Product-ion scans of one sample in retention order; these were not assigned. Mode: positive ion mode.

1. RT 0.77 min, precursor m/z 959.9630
strong (>30%): 958.009 959.968
medium (5-30%): 338.935 378.877 447.283 462.722 545.773 939.857 957.970
weak (<5%): 761.489 825.986

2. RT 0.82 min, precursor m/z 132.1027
strong (>30%): 132.100
medium (5-30%): 86.097 106.020
weak (<5%): 113.956

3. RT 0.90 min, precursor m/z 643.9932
strong (>30%): 451.743 503.756 544.754 634.807

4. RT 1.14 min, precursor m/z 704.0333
strong (>30%): 644.008
medium (5-30%): 224.924 228.969 305.976 412.845 437.008 509.912 549.844 573.779 590.888 602.722 604.564 607.868 633.036 644.998 646.013 661.875
weak (<5%): 604.890

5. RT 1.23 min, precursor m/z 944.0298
strong (>30%): 199.009 325.240 448.799 552.791 655.905 700.625 799.471 800.897 902.029
medium (5-30%): 396.818

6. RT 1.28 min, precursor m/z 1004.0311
strong (>30%): 943.987
medium (5-30%): 84.080 156.061 311.229 442.945 509.903 568.892 713.328 734.647 752.240 872.242 922.010 944.989 946.981
weak (<5%): 490.757 549.650 713.075 770.159 945.984

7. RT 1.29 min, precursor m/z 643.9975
strong (>30%): 644.007
medium (5-30%): 250.983 294.816 336.898 379.059 434.847 597.074
weak (<5%): 476.804 637.235

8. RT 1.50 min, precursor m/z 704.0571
strong (>30%): 644.014
medium (5-30%): 125.026 141.004 374.042 488.948 505.974 579.975 600.907 645.006 645.863 648.230 663.158 675.537

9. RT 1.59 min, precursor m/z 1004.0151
strong (>30%): 944.000
medium (5-30%): 84.083 86.101 287.049 565.971 583.875 647.060 734.098 880.025 945.001 946.596 993.473
weak (<5%): 125.037 534.797 560.741 733.907 922.020 923.017 971.332

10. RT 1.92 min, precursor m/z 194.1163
strong (>30%): 139.055 166.004 194.118
medium (5-30%): 155.033 170.991

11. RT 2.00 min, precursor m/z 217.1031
strong (>30%): 217.102
medium (5-30%): 175.962 183.104 191.010 192.962 194.936 211.992
weak (<5%): 190.073

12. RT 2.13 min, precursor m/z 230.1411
strong (>30%): 213.116 230.140
medium (5-30%): 179.107 211.120 211.168 213.072

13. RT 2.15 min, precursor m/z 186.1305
strong (>30%): 101.938 113.059 125.099 131.970 140.076 145.103 145.922 153.053 154.076 155.030 163.075 163.115 163.944 167.107 167.139 181.952 186.131
medium (5-30%): 127.091 146.104 161.963 167.060 181.124

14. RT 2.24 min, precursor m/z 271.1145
strong (>30%): 271.111
medium (5-30%): 117.097 124.049 139.079 164.059 173.091 188.119 191.103 193.066 193.123 195.036 201.980 209.128 211.071 213.116 215.070 235.096 237.106 239.063 253.150 255.141
weak (<5%): 237.076 266.039

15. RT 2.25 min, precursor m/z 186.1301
strong (>30%): 163.114 186.132
medium (5-30%): 93.040 105.067 123.078 124.117 125.095 127.074 127.090 139.119 145.101 164.118 167.123 169.084 181.124 182.123
weak (<5%): 75.026 107.084 111.051 146.103 151.080 152.085

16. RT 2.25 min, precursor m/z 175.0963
strong (>30%): 157.084 175.093
medium (5-30%): 111.078 123.082 156.964 157.121 158.090

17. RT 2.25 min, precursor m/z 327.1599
strong (>30%): 111.076 137.060 163.079 170.006 175.042 179.068 205.046 209.076 225.088 293.208 308.175 311.122 325.163 327.159
medium (5-30%): 136.987 169.057 169.087 175.075 181.031 181.053 182.053 189.052 206.056 207.080 212.074 236.012 236.136 251.090 262.092 263.159 285.279 288.127 289.186 302.969 307.175 325.101

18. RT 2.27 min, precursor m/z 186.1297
strong (>30%): 163.113 186.130
medium (5-30%): 93.074 97.063 121.067 127.085 128.096 145.104 149.091 154.063 167.105 168.098 169.087 170.061 181.124

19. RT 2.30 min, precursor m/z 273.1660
strong (>30%): 273.168
medium (5-30%): 111.078 147.044 193.125 257.135
weak (<5%): 125.095 137.098 143.108 149.099 161.063 167.089 169.054 175.111 181.082 181.889 185.076 196.109 197.111 199.022 203.141 210.071 213.090 214.183 221.117 223.092 227.153 233.121 237.053 237.119 239.120 239.200 255.127 271.157

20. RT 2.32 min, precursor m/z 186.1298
strong (>30%): 163.114 181.124 186.131
medium (5-30%): 121.098 139.075 143.086 145.106 164.115 167.109
weak (<5%): 83.083 89.042 93.038 99.063 100.074 107.053 117.070 168.112 169.118 182.132

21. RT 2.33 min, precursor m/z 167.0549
strong (>30%): 167.057
medium (5-30%): 107.086 111.081 121.080 121.101 124.084 149.042 151.077

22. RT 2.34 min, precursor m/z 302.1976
strong (>30%): 209.116 267.157 268.160
medium (5-30%): 96.050 102.129 123.047 127.073 139.079 139.115 153.133 163.079 167.108 173.123 185.110 186.017 189.120 191.107 199.132 204.980 205.199 207.135 211.143 212.954 214.137 222.133 231.140 237.185 243.173 249.145 267.200 268.942 268.982 270.975 282.142 285.172 302.198

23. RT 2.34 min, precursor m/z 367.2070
strong (>30%): 367.209
medium (5-30%): 137.065 251.125 252.131 309.169 331.191 349.195 365.160 365.200
weak (<5%): 96.093 139.070 174.101 177.068 181.086 195.102 199.097 213.105 231.138 255.108 273.168 281.009 285.140 287.136 287.173 291.038 293.194 303.158 335.159 348.176 348.292 349.008 349.162 350.191 351.206 365.252 365.340

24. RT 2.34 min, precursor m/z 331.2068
strong (>30%): 331.206
medium (5-30%): 113.062 127.075 137.061 139.075 166.100 167.066 167.103 171.102 173.123 174.115 183.101 187.094 189.119 197.116 223.116 231.133 237.180 253.127 253.196 255.099 255.121 256.077 259.098 277.026 279.165 287.129 295.156 307.219 309.216 312.172 314.161 315.178 316.144 323.014 329.184

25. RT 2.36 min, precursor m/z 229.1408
strong (>30%): 137.091 229.140
medium (5-30%): 125.097 149.063 167.111 182.120 183.134 187.093 190.117 193.115 193.155 202.196 211.168 212.131 213.105 213.142
weak (<5%): 195.137

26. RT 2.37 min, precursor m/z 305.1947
strong (>30%): 153.002 171.019 305.197
medium (5-30%): 88.113 95.087 121.017 131.083 137.059 155.015 155.103 165.067 169.154 179.143 181.081 189.115 205.124 207.133 221.097 223.114 229.106 230.783 231.132 237.099 239.116 244.139 245.063 254.148 262.226 263.125 267.159 270.143 271.160 287.198 288.148 288.205 303.133

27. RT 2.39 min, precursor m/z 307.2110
strong (>30%): 171.015 307.211
medium (5-30%): 95.052 121.015 125.094 152.063 153.009 156.080 162.100 171.120 187.134 201.091 205.102 217.047 223.116 225.150 234.147 239.117 240.106 243.127 245.065 270.169 273.185 283.085 289.178 289.214 290.200 291.194 305.135

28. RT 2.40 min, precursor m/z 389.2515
strong (>30%): 389.250
medium (5-30%): 99.044 109.062 111.078 144.065 149.021 149.057 157.088 159.040 167.068 173.121 188.144 203.061 203.129 206.127 208.183 230.078 235.085 245.132 291.098 293.053 293.218 295.066 295.103 306.080 341.128 345.158 352.181 353.087 355.206 357.123 369.146 371.149 371.206 373.230 387.142

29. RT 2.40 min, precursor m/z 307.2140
strong (>30%): 171.015 307.214
medium (5-30%): 101.060 121.014 137.006 140.022 141.085 143.104 153.004 161.085 173.011 175.140 177.086 188.078 188.104 201.116 205.129 209.112 213.128 223.114 229.141 231.133 237.089 239.110 242.157 249.128 249.152 263.161 267.097 273.146 289.168 290.071 305.147
weak (<5%): 200.107 261.145 288.205

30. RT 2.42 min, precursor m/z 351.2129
strong (>30%): 351.213
medium (5-30%): 349.159 349.197
weak (<5%): 99.041 110.062 153.049 161.831 163.115 191.073 195.138 205.124 211.122 212.131 221.116 221.154 226.088 238.111 247.136 250.146 251.113 258.077 267.155 269.138 287.139 288.200 289.187 291.082 307.163 308.204 315.152 316.171 317.200 318.218 328.063 333.206 334.232

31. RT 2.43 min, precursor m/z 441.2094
strong (>30%): 441.209
medium (5-30%): 97.063 119.090 123.079 195.052 199.113 215.211 228.141 233.146 237.152 239.115 245.140 252.108 253.195 267.128 273.144 281.076 286.104 287.056 290.142 291.059 311.226 319.123 322.213 341.096 369.163 389.230 406.274 407.067 409.256 422.272 423.203 425.275 439.226 439.275 439.322

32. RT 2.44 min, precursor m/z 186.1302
strong (>30%): 163.114 181.126 186.131
medium (5-30%): 127.093 145.105 164.119
weak (<5%): 182.128

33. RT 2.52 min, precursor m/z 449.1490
strong (>30%): 227.130 251.123 393.086 394.092 431.251 449.155
medium (5-30%): 99.044 117.093 125.091 133.069 159.103 161.120 163.019 175.015 183.093 189.105 207.114 212.178 223.059 228.122 249.154 251.092 258.126 259.150 262.158 263.122 265.117 295.234 302.112 321.169 338.016 347.170 355.034 368.254 393.214 447.234

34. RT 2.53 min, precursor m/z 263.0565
strong (>30%): 263.057
medium (5-30%): 115.010 176.125 204.074 223.063 224.066 225.040 226.047
weak (<5%): 159.100 165.166 185.118 209.007 228.026 245.132 245.152 247.035 261.168

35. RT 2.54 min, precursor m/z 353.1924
strong (>30%): 313.294 331.300 351.208 353.198
medium (5-30%): 114.077 119.049 121.098 127.113 167.098 179.109 187.105 193.089 204.105 206.117 211.127 223.177 237.115 239.126 269.174 279.076 289.221 291.193 293.058 294.175 297.186 301.213 314.299 319.155 319.181 332.304 333.203 333.260 335.207 337.205 351.055 351.166

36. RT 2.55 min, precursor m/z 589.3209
strong (>30%): 213.108 227.128 383.203 401.215 415.233 571.312
medium (5-30%): 85.067 159.115 169.090 171.104 175.096 187.087 189.093 189.110 228.132 231.055 245.142 247.053 275.191 282.088 285.124 351.211 399.244 402.222 448.293 455.252 514.169 537.310 538.341 553.307 554.304 570.309 572.328 573.333 574.302 587.331

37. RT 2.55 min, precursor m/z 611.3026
strong (>30%): 611.301
medium (5-30%): 111.080 157.102 161.057 167.108 177.107 183.102 190.128 197.078 225.143 227.122 234.156 235.168 238.149 239.091 239.179 255.167 257.023 267.062 299.153 313.182 333.187 335.212 336.186 347.191 381.191 383.215 399.254 402.243 423.176 495.236 562.395 579.321 609.277 609.342
weak (<5%): 265.166

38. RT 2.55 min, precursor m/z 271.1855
strong (>30%): 113.059 131.105 133.105 141.057 151.113 155.102 167.105 181.127 189.056 197.087 199.056 200.053 210.077 223.131 225.142 226.161 233.184 235.188 253.182 253.216 254.247 255.157 255.259
medium (5-30%): 251.208

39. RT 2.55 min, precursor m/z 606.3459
strong (>30%): 103.075 118.089 171.119 174.094 189.121 191.031 207.136 227.127 228.131 263.143 276.152 277.219 281.176 285.164 287.153 293.166 325.158 327.189 333.207 335.081 349.200 352.210 359.203 383.209 415.246 545.280 569.343 571.308 571.335 572.322 587.355 603.291
medium (5-30%): 183.100 331.185 587.286 604.313

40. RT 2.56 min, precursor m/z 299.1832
strong (>30%): 299.185
medium (5-30%): 91.056 95.087 99.079 113.094 125.097 135.040 151.154 157.082 163.148 170.125 175.095 175.142 189.110 191.145 193.157 203.148 226.092 229.108 237.250 240.141 247.159 251.159 257.250 259.257 269.273 270.000 281.162 283.029 297.214
weak (<5%): 226.109 239.233 251.199 262.228 280.195 280.225

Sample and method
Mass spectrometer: maXis
This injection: run type: blank
Data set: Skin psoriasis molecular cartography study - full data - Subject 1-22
